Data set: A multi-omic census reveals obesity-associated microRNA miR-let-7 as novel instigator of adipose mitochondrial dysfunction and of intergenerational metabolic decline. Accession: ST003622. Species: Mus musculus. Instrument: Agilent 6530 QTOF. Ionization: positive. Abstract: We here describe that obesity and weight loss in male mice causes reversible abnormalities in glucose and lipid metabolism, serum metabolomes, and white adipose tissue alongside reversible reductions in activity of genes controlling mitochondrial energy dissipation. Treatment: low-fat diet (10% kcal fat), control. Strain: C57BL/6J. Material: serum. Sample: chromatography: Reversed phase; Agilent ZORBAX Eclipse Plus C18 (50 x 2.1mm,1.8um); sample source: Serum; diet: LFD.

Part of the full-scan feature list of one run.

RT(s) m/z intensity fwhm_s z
334 166.095 6.6e2 6 -
334 203.068 1.1e3 2 -
334 667.268 8.1e2 1 -
335 923.007 1.5e3 2 -
335 177.112 7.7e2 3 -
336 469.473 1.2e3 2 -
336 373.125 1.1e3 2 -
336 199.132 8.8e2 1 -
337 395.167 4.0e3 2 1
337 573.266 2.4e3 2 -
337 242.284 7.9e2 2 -
337 535.310 1.5e3 2 -
337 617.294 9.2e2 2 -
337 601.318 2.8e3 2 1
337 439.188 1.8e3 3 1
337 374.104 9.5e2 2 -
337 101.078 6.7e2 3 -
338 358.128 4.1e3 2 1
338 645.344 8.3e2 2 -
338 640.390 4.1e3 2 1
338 478.266 2.6e3 2 1
338 483.213 1.1e3 3 -
338 249.111 1.1e3 5 -
338 338.170 7.1e2 2 -
338 227.176 1.4e3 2 -
339 235.100 1.8e3 2 -
339 367.176 1.7e3 2 -
339 282.146 1.1e3 2 -
339 132.098 7.0e2 3 -
339 143.033 1.2e3 17 -
339 317.134 6.8e2 3 -
339 227.127 7.9e2 3 -
340 109.100 1.1e3 3 -
340 419.318 1.0e3 6 -
340 202.145 9.4e2 2 -
340 151.111 8.0e2 10 -
340 191.105 2.6e3 2 -
340 169.122 2.2e3 1 -
340 419.312 8.5e2 3 -
341 249.107 7.4e2 4 -
341 125.986 1.5e3 28 -
341 149.022 1.3e3 2 -
341 169.124 9.2e2 3 -
341 141.958 2.7e3 51 -
341 209.082 1.4e3 3 -
341 158.005 6.7e2 4 -
342 118.086 1.7e3 22 -
342 483.198 9.5e2 3 -
342 151.108 8.7e2 4 -
342 101.078 7.7e2 4 -
343 373.272 3.3e3 2 1
343 355.262 8.8e2 2 -
343 527.220 8.5e2 4 -
343 230.248 3.6e3 2 -
343 227.129 6.9e2 10 -
344 140.068 1.7e3 8 -
344 290.268 3.8e3 3 -
344 147.078 1.2e3 2 -
344 483.202 7.2e2 4 -
345 156.041 7.4e2 6 -
345 342.168 1.0e3 4 -
345 316.284 6.9e2 2 -
346 419.317 1.2e3 5 -
346 140.068 2.0e3 17 -
346 527.225 8.6e2 12 -
346 185.117 8.0e2 5 -
346 328.320 7.9e2 2 -
347 476.254 6.9e2 2 -
347 332.204 1.4e3 3 -
347 320.185 3.0e3 4 -
348 483.195 9.0e2 3 -
348 121.138 1.5e3 6 -
348 200.237 2.0e3 2 -
348 420.256 9.0e2 3 -
349 130.158 7.7e2 7 -
349 420.308 7.3e2 3 -
349 244.264 9.9e2 2 -
349 381.194 9.2e2 5 -
350 223.170 1.1e3 2 -
351 304.284 2.1e3 2 -
351 263.126 7.4e2 3 -
351 276.161 1.8e3 3 -
351 337.167 8.1e2 6 -
352 214.253 2.1e3 2 -
352 391.282 1.6e3 2 -
352 97.969 7.5e2 11 -
352 389.270 7.1e2 2 -
352 249.113 7.0e2 2 -
352 178.125 7.8e2 3 -
353 242.286 1.2e3 3 -
353 381.245 2.1e3 3 -
353 240.232 1.1e3 2 -
353 89.507 1.9e3 20 -
353 143.034 1.2e3 12 -
354 381.186 9.9e2 3 -
355 106.086 9.6e2 22 -
355 471.178 8.0e2 3 -
355 167.012 6.9e2 6 -
356 451.195 1.4e3 4 1
356 684.169 9.8e2 2 1
